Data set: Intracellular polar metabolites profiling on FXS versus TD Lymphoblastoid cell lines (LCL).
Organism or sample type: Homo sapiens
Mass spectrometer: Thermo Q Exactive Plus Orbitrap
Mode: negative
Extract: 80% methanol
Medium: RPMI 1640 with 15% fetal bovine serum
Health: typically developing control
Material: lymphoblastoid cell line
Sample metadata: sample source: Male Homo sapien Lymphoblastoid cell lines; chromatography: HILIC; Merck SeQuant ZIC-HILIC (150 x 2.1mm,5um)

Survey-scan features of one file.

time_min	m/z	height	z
2.43	303.145	4.7e4	-
2.43	225.796	4.6e4	-
2.43	323.107	4.3e5	1
2.43	556.234	4.0e5	1
2.43	315.182	3.9e5	1
2.43	273.128	2.7e5	-
2.43	319.117	2.6e5	1
2.43	262.579	2.6e5	-
2.43	271.192	2.2e5	-
2.43	267.051	2.1e5	-
2.43	357.192	1.7e5	1
2.43	303.218	1.5e5	-
2.43	360.131	1.5e5	-
2.43	595.277	1.4e5	-
2.43	358.151	1.3e5	-
2.43	289.094	1.2e5	-
2.43	245.103	1.1e5	-
2.43	601.324	1.1e5	-
2.43	371.172	1.1e5	-
2.43	289.120	1.1e5	-
2.43	309.102	1.1e5	-
2.43	381.117	1.0e5	-
2.43	345.156	1.0e5	-
2.43	243.124	9.0e4	-
2.43	237.090	9.0e4	-
2.43	241.084	8.7e4	-
2.43	254.698	8.3e4	-
2.43	619.258	8.2e4	1
2.43	257.103	8.2e4	-
2.43	417.213	8.1e4	-
2.43	329.124	7.1e4	-
2.43	245.140	6.5e4	-
2.43	275.114	5.5e4	-
2.43	522.193	5.2e4	-
2.43	337.115	5.2e4	-
2.43	300.158	4.7e4	-
2.43	471.244	4.5e4	-
2.43	291.146	4.5e4	-
2.43	340.140	4.2e4	-
2.43	318.156	4.2e4	-
